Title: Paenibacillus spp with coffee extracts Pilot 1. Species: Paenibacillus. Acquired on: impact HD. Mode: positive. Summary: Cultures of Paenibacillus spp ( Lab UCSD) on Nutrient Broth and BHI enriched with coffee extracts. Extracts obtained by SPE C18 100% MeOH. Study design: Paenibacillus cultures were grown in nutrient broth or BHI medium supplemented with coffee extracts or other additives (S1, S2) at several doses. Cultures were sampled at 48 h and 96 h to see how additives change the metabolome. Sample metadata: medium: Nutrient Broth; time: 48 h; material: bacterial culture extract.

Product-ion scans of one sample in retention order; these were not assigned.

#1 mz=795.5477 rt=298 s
strong (>30%): 795.5472
weak (<5%): 793.4941

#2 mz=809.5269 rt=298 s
strong (>30%): 809.5263
medium (5-30%): 737.5037
weak (<5%): 131.0429 230.9406 738.5057 739.5151 807.4171 807.5090

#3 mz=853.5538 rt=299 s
strong (>30%): 853.5542
weak (<5%): 133.0592 281.1115 795.5481 796.5536 851.4525 851.9861

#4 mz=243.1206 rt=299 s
strong (>30%): 98.9462 116.9589
medium (5-30%): 70.0328 120.0536 124.0596 134.9725 152.9828 154.0506

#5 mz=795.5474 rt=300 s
strong (>30%): 795.5465
weak (<5%): 793.4933

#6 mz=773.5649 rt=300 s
strong (>30%): 117.0642 175.1121 771.4465
medium (5-30%): 59.0158 118.0676 157.0991 233.1595 770.4613 770.8015 771.9444

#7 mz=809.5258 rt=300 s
strong (>30%): 809.5264
medium (5-30%): 737.5009 807.5096
weak (<5%): 133.0615 622.0278 735.4926 738.5077 739.5110 806.4498 807.9493

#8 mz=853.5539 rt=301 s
strong (>30%): 853.5534
medium (5-30%): 795.5452
weak (<5%): 796.5577 797.5511 849.9995 851.4645 851.5522 851.9723

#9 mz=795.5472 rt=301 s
strong (>30%): 795.5470
weak (<5%): 793.4916

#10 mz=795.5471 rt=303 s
strong (>30%): 795.5468
medium (5-30%): 793.5090
weak (<5%): 195.0672 763.9416 792.4297 792.9401 793.9509

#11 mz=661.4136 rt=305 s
strong (>30%): 661.4133
medium (5-30%): 603.4077 604.4109 658.4152 658.9177 659.4144
weak (<5%): 133.0607 605.4131 619.3761 658.7042

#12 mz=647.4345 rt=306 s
strong (>30%): 647.4360
medium (5-30%): 644.3961
weak (<5%): 89.0288 120.0545 133.0618 605.3849 606.8687 614.3831 614.8826 643.9039
